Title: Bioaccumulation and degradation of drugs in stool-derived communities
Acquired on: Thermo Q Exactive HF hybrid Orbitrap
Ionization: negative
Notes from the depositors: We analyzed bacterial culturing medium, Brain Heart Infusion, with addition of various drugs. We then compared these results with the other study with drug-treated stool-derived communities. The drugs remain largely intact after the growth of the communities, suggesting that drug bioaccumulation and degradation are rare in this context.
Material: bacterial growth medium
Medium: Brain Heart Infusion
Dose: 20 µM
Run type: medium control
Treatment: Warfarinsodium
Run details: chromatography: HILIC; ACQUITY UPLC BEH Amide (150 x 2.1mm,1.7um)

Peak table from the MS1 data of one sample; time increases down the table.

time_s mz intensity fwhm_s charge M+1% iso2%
136 231.044 2.0e5 5 - - -
136 160.270 1.7e5 4 - - -
136 217.083 1.6e5 4 - - -
136 202.072 1.6e5 2 - - -
136 315.075 1.4e5 2 - - -
136 207.836 1.4e6 1 - - -
136 205.839 1.3e6 1 - - -
136 182.031 1.3e6 3 - - -
136 369.178 1.3e6 2 1 14 -
136 89.023 1.2e6 5 - - -
136 245.114 1.1e6 2 - - -
136 252.057 1.1e6 2 - - -
136 259.816 1.1e6 1 - - -
136 193.815 9.8e5 2 - - -
136 231.098 6.8e5 3 - - -
136 217.030 6.3e5 5 - - -
136 301.947 6.2e5 2 - - -
136 300.157 6.1e5 2 - - -
136 231.931 6.1e5 2 - - -
136 316.151 5.9e5 2 - - -
136 370.154 5.6e5 3 - - -
136 527.192 4.7e5 2 - - -
136 320.102 4.3e5 2 - - -
136 462.246 4.2e5 2 - - -
136 423.180 4.0e5 2 - - -
136 164.002 3.4e5 2 - - -
136 212.056 3.1e5 3 - - -
136 125.872 3.1e5 2 - - -
136 322.117 2.9e5 2 - - -
136 498.222 2.8e5 2 - - -
136 203.799 2.6e5 1 - - -
136 134.864 2.5e5 6 - - -
136 386.157 2.3e5 2 - - -
136 328.151 2.2e5 2 - - -
136 451.179 1.6e5 3 - - -
136 443.288 1.5e5 6 - - -
136 461.170 1.5e5 2 - - -
136 263.080 1.4e5 2 - - -
137 366.180 1.4e6 2 - - -
137 466.230 6.0e5 2 - - -
